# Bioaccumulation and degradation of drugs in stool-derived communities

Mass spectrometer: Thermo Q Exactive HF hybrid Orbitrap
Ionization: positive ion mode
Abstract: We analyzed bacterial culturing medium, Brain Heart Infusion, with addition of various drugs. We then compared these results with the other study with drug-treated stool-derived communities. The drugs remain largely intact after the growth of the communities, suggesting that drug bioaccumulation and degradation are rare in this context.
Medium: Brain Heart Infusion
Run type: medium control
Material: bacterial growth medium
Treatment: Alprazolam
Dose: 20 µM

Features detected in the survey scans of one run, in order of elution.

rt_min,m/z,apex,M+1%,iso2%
2.56,340.1305,3.4e5,-,-
2.56,280.0908,3.4e5,-,-
2.57,354.0774,2.9e6,-,-
2.57,101.0601,2.8e6,-,-
2.57,205.0685,2.6e6,-,-
2.57,371.2292,2.6e6,19,-
2.57,316.1368,2.4e6,13,-
2.57,100.0761,2.4e6,-,-
2.57,199.1079,2.1e6,-,-
2.57,358.1612,1.9e6,-,-
2.57,167.0816,1.8e6,-,-
2.57,84.0812,1.7e6,-,-
2.57,626.2801,1.6e6,39,-
2.57,514.2876,1.4e6,-,-
2.57,571.2726,1.4e6,-,-
2.57,628.3304,1.2e6,-,-
2.57,445.1933,1.2e6,-,-
2.57,138.0527,1.2e6,-,-
2.57,402.2350,1.1e6,-,-
2.57,326.1696,9.0e5,-,-
2.57,518.2460,8.0e5,-,-
2.57,358.1975,6.9e5,-,-
2.57,418.1454,6.9e5,-,-
2.57,173.0922,6.6e5,-,-
2.57,405.2127,6.2e5,-,-
2.57,575.3165,5.7e5,-,-
2.57,324.0593,5.3e5,-,-
2.57,244.0795,5.2e5,-,-
2.57,302.1350,3.5e5,-,-
2.58,229.1185,2.4e6,-,-
2.58,274.0913,1.8e6,-,-
2.58,327.1164,1.7e6,-,-
2.58,277.0897,1.4e6,-,-
2.58,365.1801,1.3e6,-,-
2.58,209.0923,9.7e5,-,-
2.58,245.1499,9.5e5,-,-
2.58,379.1953,8.3e5,-,-
2.58,650.3124,7.6e5,-,-
2.58,153.0660,7.2e5,-,-
2.58,370.1413,4.5e5,-,-
2.58,212.0919,4.3e5,-,-
2.58,173.1286,4.0e5,-,-
2.58,102.0917,3.8e5,-,-
2.58,546.2587,3.5e5,-,-
2.58,312.1533,3.0e6,-,-
2.58,282.1427,1.9e6,-,-
2.58,557.8192,1.6e6,51,-
2.58,607.3068,1.6e6,-,-
2.58,553.3347,1.4e6,32,-
2.58,236.9982,1.3e6,-,-
2.58,326.1824,1.2e6,-,-
2.58,450.2329,1.1e6,-,-
2.58,381.2112,1.1e6,-,-
2.58,342.1641,1.1e6,-,-
2.58,477.2379,1.0e6,-,-
2.58,275.1004,9.6e5,-,-
2.58,510.2332,9.1e5,-,-
2.58,280.1294,7.6e5,-,-
2.58,339.1652,6.4e5,-,-
2.58,463.2172,5.6e5,-,-
2.58,353.1803,4.8e5,-,-
2.58,348.1594,4.6e5,-,-
2.58,224.0919,4.4e5,-,-
2.58,654.3090,4.2e5,-,-
2.59,252.1093,4.8e6,-,-
2.59,706.3753,4.1e6,48,-
2.59,356.1455,3.8e6,-,-
2.59,295.1291,3.1e6,-,-
2.59,329.1821,3.0e6,-,-
2.59,281.0745,2.6e6,-,-
2.59,148.0969,2.2e6,-,-
2.59,276.1445,2.1e6,-,-
2.59,130.0500,2.0e6,-,-
2.59,728.3055,1.8e6,38,-
2.59,354.1649,1.5e6,-,-
2.59,330.1299,1.5e6,-,-
2.59,359.2293,1.5e6,-,-
2.59,325.1486,1.5e6,-,-
2.59,378.1275,1.3e6,-,-
2.59,128.0708,1.3e6,-,-
2.59,479.2982,1.0e6,-,-
2.59,421.2563,9.5e5,-,-
2.59,174.0875,9.3e5,-,-
2.59,281.1135,9.0e5,-,-
2.59,368.1799,8.3e5,-,-
2.59,561.2857,8.2e5,-,-
2.59,324.1553,8.0e5,-,-
2.59,198.0975,7.9e5,-,-
2.59,377.1923,7.9e5,-,-
2.59,417.2347,7.4e5,-,-
2.59,347.1566,7.2e5,-,-
2.59,296.1973,5.9e5,-,-
2.59,401.2397,5.8e5,-,-
2.59,160.0969,5.7e5,-,-
2.59,369.1385,5.5e5,-,-
2.59,229.1295,5.5e5,-,-
2.59,763.3332,5.4e5,-,-
2.59,215.0164,4.6e5,-,-
2.59,281.1611,4.3e5,-,-
2.59,468.2823,4.3e5,-,-
2.59,419.2447,4.2e5,-,-
2.59,350.1725,4.0e5,-,-
2.59,380.1820,3.8e5,-,-
2.59,305.1347,3.7e5,-,-
2.59,456.2569,3.7e5,-,-
2.59,208.1810,3.4e5,-,-
2.59,367.1958,3.3e5,-,-
2.60,134.0813,4.1e6,-,-
2.60,346.1977,4.0e6,-,-
2.60,207.0800,3.7e6,-,-
2.60,251.1063,2.9e6,-,-
2.60,690.3440,2.6e6,39,-
2.60,345.2135,2.2e6,-,-
2.60,330.1662,1.8e6,-,-
2.60,310.1763,1.8e6,-,-
2.60,213.1235,1.4e6,-,-
2.60,472.2054,1.3e6,-,-
2.60,395.2032,1.3e6,-,-
2.60,102.0553,1.2e6,-,-
2.60,430.2666,1.1e6,-,-
2.60,365.1926,8.9e5,-,-
2.60,111.5896,8.4e5,-,-
2.60,527.3194,7.7e5,-,-
2.60,422.2141,5.7e5,-,-
2.60,88.0761,5.3e5,-,-
2.60,557.3303,4.8e5,-,-
2.60,361.1971,4.6e5,-,-
2.60,227.1392,4.4e5,-,-
2.60,180.0869,3.9e5,-,-
2.60,431.2506,3.6e5,-,-
2.60,351.1765,2.7e6,-,-
2.60,603.3142,2.7e6,34,-
2.60,664.3284,1.2e6,36,-
2.60,776.3468,1.1e6,-,-
2.60,291.1553,1.1e6,-,-
2.60,413.2396,8.7e5,-,-
2.60,429.2345,7.8e5,-,-
2.60,293.1135,7.8e5,-,-
2.60,447.2602,6.5e5,-,-
2.60,470.3343,6.4e5,-,-
2.60,378.1691,3.9e5,-,-
2.61,129.1025,4.7e6,-,-
2.61,454.2664,3.3e6,26,-
2.61,304.1869,2.9e6,11,-
2.61,343.1979,2.7e6,-,-
2.61,197.0896,2.4e6,-,-
2.61,190.1075,2.4e6,-,-
2.61,302.1713,2.1e6,-,-
2.61,391.1977,1.9e6,15,-
2.61,373.2085,1.5e6,-,-
2.61,148.0428,1.3e6,-,-
2.61,157.0973,1.2e6,-,-
2.61,337.1609,1.0e6,-,-
2.61,471.1893,1.0e6,-,-
2.61,368.2296,8.8e5,-,-
2.61,375.2242,7.0e5,-,-
2.61,210.0762,6.5e5,-,-
2.61,405.1806,6.4e5,-,-
2.61,184.0718,6.3e5,-,-
2.61,298.1379,6.2e5,-,-
2.61,739.4357,5.5e5,-,-
2.61,459.2454,5.2e5,-,-
2.61,284.1607,4.7e5,-,-
2.61,304.1703,4.2e5,-,-
2.61,798.3283,3.5e5,-,-
2.62,127.0504,3.2e6,-,-
2.62,401.2873,2.4e6,17,-
2.62,387.2715,2.3e6,19,-
2.62,578.2495,2.1e6,29,-
2.62,594.3248,9.2e5,-,-
2.62,447.2446,8.0e5,-,-
2.62,471.2202,7.1e5,-,-
2.62,568.2725,6.8e5,-,-
2.62,776.4248,6.0e5,88,-
2.62,446.2612,5.7e5,-,-
2.62,176.1044,5.1e5,-,-
2.62,240.1344,5.0e5,-,-
2.62,288.1194,4.4e5,-,-
2.62,785.4405,4.0e5,-,-
2.62,148.0606,3.8e5,-,-
2.62,399.2242,3.6e5,-,-
2.62,254.1503,3.3e5,-,-
2.62,217.0821,4.3e6,9,-
2.62,169.0973,4.3e6,8,-
2.62,245.0770,4.3e6,-,-
2.62,283.1272,3.7e6,14,-
2.62,258.1451,2.0e6,-,-
2.62,385.2197,1.9e6,19,-
2.62,285.1447,1.0e6,-,-
2.62,366.1778,9.4e5,-,-
2.62,355.1977,9.3e5,-,-
2.62,152.0707,9.0e5,-,-
2.62,521.2820,8.6e5,-,-
2.62,477.2193,8.3e5,-,-
2.62,632.3228,8.1e5,-,-
2.62,65.2854,7.9e5,-,-
2.62,112.0997,7.7e5,-,-
2.62,520.2980,6.3e5,-,-
2.62,409.1824,6.1e5,-,-
2.62,65.2865,5.8e5,-,-
2.62,513.3034,5.8e5,-,-
2.62,505.2148,4.5e5,-,-
2.62,272.1244,4.4e5,-,-
2.63,79.0217,4.4e6,-,-
2.63,303.1454,4.2e6,-,-
2.63,312.1113,2.5e6,12,-
2.63,247.1405,2.3e6,-,-
2.63,407.2291,1.8e6,23,-
2.63,763.9137,1.4e6,91,-
2.63,336.1589,1.3e6,-,-
2.63,506.2986,1.3e6,34,-
2.63,761.4367,1.2e6,89,-
2.63,408.1982,9.6e5,-,-
2.63,256.1293,7.4e5,-,-
2.63,878.4233,6.9e5,-,-
2.63,314.1347,6.5e5,-,-
2.63,600.2672,5.1e5,-,-
2.63,848.9290,5.1e5,-,-
2.63,122.0814,5.0e5,-,-
2.63,663.3829,4.5e5,-,-
2.63,253.1125,4.2e5,-,-
2.63,273.1447,3.9e5,-,-
2.63,839.9729,3.8e5,-,-
2.63,213.0872,3.8e5,-,-
2.64,279.1375,4.3e6,-,-
2.64,856.4416,4.1e6,47,13
2.64,277.0855,3.6e6,13,-
2.64,578.2856,2.8e6,29,-
2.64,239.1503,1.1e6,-,-
2.64,171.0766,9.3e5,-,-
2.64,265.1220,7.0e5,-,-
2.64,430.3026,6.6e5,-,-
2.64,534.2595,6.4e5,-,-
2.64,342.1558,6.0e5,-,-
2.64,228.0980,5.2e5,-,-
2.64,329.1457,5.1e5,-,-
2.64,598.3199,4.4e5,-,-
2.64,556.3100,4.0e5,-,-
2.64,352.1514,3.9e5,-,-
2.64,331.1616,3.5e5,-,-
2.64,366.2138,3.3e6,-,-
2.64,280.0906,1.2e6,-,-
2.64,393.2495,9.9e5,-,-
2.64,241.0820,6.1e5,-,-
2.64,171.1129,5.3e5,-,-
2.64,484.3247,5.1e5,-,-
2.64,204.0868,5.0e5,-,-
2.64,435.2717,5.0e5,-,-
2.64,465.2013,4.9e5,-,-
2.64,626.8704,4.8e5,61,-
2.64,535.2515,4.7e5,-,-
2.64,376.1540,4.7e5,-,-
2.64,444.2096,4.1e5,-,-
2.64,251.2232,4.1e5,-,-
2.64,89.0601,3.4e5,-,-
2.65,276.1556,4.5e6,13,-
2.65,237.0905,4.1e6,-,-
2.65,337.6793,2.1e6,48,-
2.65,504.2463,1.8e6,28,-
2.65,436.2167,1.7e6,-,-
2.65,118.0654,1.7e6,-,-
2.65,433.1935,1.0e6,-,-
2.65,201.1235,9.0e5,-,-
2.65,447.2276,8.5e5,-,-
2.65,74.9269,8.4e5,-,-
2.65,216.0981,7.7e5,-,-
2.65,104.5818,7.4e5,-,-
2.65,341.1823,7.0e5,-,-
2.65,466.2073,6.4e5,-,-
2.65,340.1986,5.9e5,-,-
2.65,65.0394,5.8e5,-,-
2.65,400.1979,5.7e5,-,-
2.65,315.1552,5.2e5,-,-
2.65,385.0738,4.8e5,-,-
2.65,126.0915,4.5e5,-,-
2.65,74.9282,4.4e5,-,-
2.65,320.1246,4.3e5,-,-
2.65,543.3152,4.3e5,-,-
2.65,168.5851,4.0e5,-,-
2.66,239.1027,4.7e6,13,-
2.66,130.0865,3.6e6,-,-
2.66,112.0760,3.1e6,-,-
2.66,158.0813,2.3e6,-,-
2.66,347.1564,2.1e6,-,-
2.66,391.2301,1.5e6,-,-
2.66,84.0812,1.5e6,-,-
2.66,310.1675,1.3e6,-,-
2.66,198.0737,1.1e6,-,-
2.66,194.1653,9.9e5,-,-
2.66,307.1614,9.4e5,-,-
2.66,259.1290,8.7e5,-,-
2.66,147.0765,8.4e5,-,-
2.66,852.4969,8.2e5,-,-
2.66,164.0919,8.0e5,-,-
2.66,519.3146,7.8e5,-,-
2.66,300.1665,7.3e5,-,-
2.66,265.0587,7.0e5,-,-
2.66,177.0888,6.8e5,-,-
2.66,805.4211,5.2e5,-,-
2.66,812.4514,5.1e5,-,-
2.66,474.2562,5.1e5,-,-
2.66,65.0405,4.6e5,-,-
2.66,313.1433,4.3e5,-,-
2.66,513.3402,4.2e5,-,-
2.66,111.0443,4.1e5,-,-
2.66,107.0611,4.0e5,-,-
2.66,346.2173,3.4e5,-,-
2.66,331.1978,4.6e6,13,-
2.66,619.3276,2.3e6,31,-
2.66,133.0740,1.8e6,-,-
2.66,528.2659,1.6e6,40,-
2.66,350.1383,1.2e6,-,-
2.66,400.2191,1.2e6,-,-
2.66,254.1864,1.1e6,-,-
2.66,263.1464,9.9e5,-,-
2.66,342.2139,9.1e5,-,-
2.66,314.1713,7.5e5,-,-
2.66,227.1012,7.3e5,-,-
2.66,445.2292,6.8e5,-,-
2.66,114.0665,6.2e5,-,-
2.66,350.1746,5.9e5,-,-
2.66,773.4314,5.9e5,-,-
2.66,328.1391,5.6e5,-,-
2.66,433.2296,5.5e5,-,-
2.66,464.2146,5.5e5,-,-
2.66,318.1300,5.4e5,-,-
2.66,110.0603,5.4e5,-,-
2.66,547.2515,5.0e5,-,-
2.66,129.0548,4.8e5,-,-
2.66,458.3090,4.8e5,-,-
2.66,183.1129,4.4e5,-,-
2.66,444.3186,3.8e5,-,-
2.66,293.1609,3.4e5,-,-
2.67,198.0875,4.2e6,-,-
2.67,359.2655,3.7e6,24,-
2.67,281.1134,2.3e6,16,-
2.67,264.1014,1.7e6,-,-
2.67,366.1641,1.5e6,-,-
2.67,465.2827,1.5e6,24,-
2.67,401.2034,1.4e6,-,-
2.67,458.2614,1.3e6,-,-
2.67,374.1382,1.2e6,-,-
2.67,488.2718,1.1e6,-,-
2.67,131.0816,1.0e6,-,-
2.67,531.2782,9.3e5,-,-
2.67,475.2525,7.6e5,-,-
2.67,254.1112,7.4e5,-,-
2.67,590.3029,6.6e5,-,-
2.67,412.1832,6.3e5,-,-
2.67,423.2352,5.2e5,-,-
2.67,255.1453,5.0e5,-,-
2.67,500.2721,4.5e5,-,-
2.67,69.8116,4.3e5,-,-
2.67,603.3369,3.9e5,-,-
2.67,388.2196,3.6e5,-,-
2.67,61.7817,3.3e5,-,-
2.68,373.2811,2.9e6,22,-
2.68,279.1010,2.4e6,-,-
2.68,527.2466,2.3e6,19,-
2.68,262.1287,1.6e6,-,-
2.68,230.1139,1.2e6,-,-
2.68,195.1129,8.1e5,-,-
2.68,340.1498,8.1e5,-,-
2.68,407.2657,7.4e5,-,-
2.68,549.2281,6.6e5,-,-
2.68,275.1240,6.5e5,-,-
2.68,266.1601,5.7e5,-,-
2.68,511.2874,5.0e5,-,-
2.68,274.1512,4.1e5,-,-
2.68,412.2195,3.7e5,-,-
2.68,244.1294,4.5e6,9,-
2.68,306.1661,4.4e6,17,-
2.68,575.2827,4.2e6,36,-
2.68,157.0609,1.9e6,-,-
2.68,562.2542,1.7e6,24,-
2.68,277.1396,1.7e6,-,-
2.68,546.2768,1.5e6,26,-
2.68,325.1489,1.1e6,-,-
2.68,333.1406,8.8e5,-,-
2.68,74.0607,8.1e5,-,-
2.68,388.2076,6.2e5,-,-
2.68,245.0970,5.0e5,-,-
2.68,291.1551,4.7e5,-,-
2.68,524.2465,4.6e5,-,-
2.68,767.3572,4.4e5,-,-
2.68,308.1274,4.3e5,-,-
2.68,478.2308,3.4e5,-,-
2.68,227.0663,3.3e5,-,-
2.69,423.1980,2.3e6,23,-
2.69,233.1498,2.1e6,-,-
2.69,268.1270,1.6e6,-,-
2.69,133.0609,1.2e6,-,-
2.69,388.1353,1.1e6,-,-
2.69,276.1378,1.0e6,-,-
2.69,382.2450,1.0e6,-,-
2.69,527.2825,9.5e5,-,-
2.69,589.3190,7.8e5,-,-
2.69,403.2190,7.4e5,-,-
2.69,491.2829,7.3e5,-,-
2.69,316.1772,6.4e5,-,-
